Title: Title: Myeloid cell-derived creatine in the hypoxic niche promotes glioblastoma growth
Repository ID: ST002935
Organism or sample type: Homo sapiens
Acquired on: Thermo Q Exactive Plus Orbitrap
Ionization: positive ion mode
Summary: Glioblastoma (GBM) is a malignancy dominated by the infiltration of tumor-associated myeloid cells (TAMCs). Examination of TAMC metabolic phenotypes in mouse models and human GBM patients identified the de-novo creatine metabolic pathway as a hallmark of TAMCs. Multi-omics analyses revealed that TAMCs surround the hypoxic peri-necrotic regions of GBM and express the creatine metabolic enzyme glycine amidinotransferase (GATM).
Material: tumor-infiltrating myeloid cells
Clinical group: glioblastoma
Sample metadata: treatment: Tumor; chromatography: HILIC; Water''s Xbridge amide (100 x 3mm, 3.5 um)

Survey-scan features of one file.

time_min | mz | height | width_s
12.61 | 79.0416 | 2.2e4 | 38
12.61 | 102.0662 | 2.0e4 | 58
12.61 | 161.0920 | 1.9e4 | 30
12.61 | 277.9676 | 1.8e4 | 16
12.61 | 230.1752 | 1.7e4 | 20
12.61 | 257.1790 | 1.3e4 | 20
12.64 | 283.0186 | 3.5e4 | 14
12.64 | 83.0637 | 2.5e4 | 22
12.64 | 686.7530 | 2.0e4 | 16
12.64 | 258.8970 | 1.8e4 | 44
12.64 | 215.1576 | 1.6e4 | 20
12.64 | 202.1074 | 1.5e4 | 26
12.67 | 157.1699 | 1.9e5 | 34
12.67 | 192.0502 | 7.1e4 | 8
12.67 | 318.9940 | 3.1e4 | 68
12.67 | 372.3469 | 1.8e4 | 14
12.67 | 180.1018 | 1.3e4 | 26
12.71 | 364.0652 | 3.0e5 | 12
12.71 | 300.9834 | 2.4e5 | 102
12.71 | 222.0008 | 1.8e5 | 176
12.71 | 490.8098 | 4.1e4 | 74
12.71 | 386.0468 | 4.0e4 | 10
12.71 | 281.0383 | 3.4e4 | 112
12.71 | 324.9278 | 2.8e4 | 74
12.71 | 162.0761 | 2.4e4 | 14
12.71 | 298.1858 | 1.9e4 | 62
12.71 | 94.0450 | 1.8e4 | 14
12.71 | 550.8221 | 1.8e4 | 12
12.71 | 126.0913 | 1.3e4 | 18
12.71 | 118.0763 | 1.3e4 | 24
12.74 | 89.0708 | 3.3e4 | 24
12.74 | 556.8231 | 2.0e4 | 26
12.74 | 62.9819 | 1.9e4 | 62
12.74 | 290.2690 | 1.8e4 | 14
12.77 | 240.0118 | 4.4e4 | 102
12.77 | 273.0371 | 2.2e4 | 8
12.77 | 374.3626 | 1.5e4 | 18
12.77 | 380.9168 | 1.3e4 | 14
12.81 | 277.1041 | 4.7e4 | 20
12.81 | 520.8822 | 2.6e4 | 56
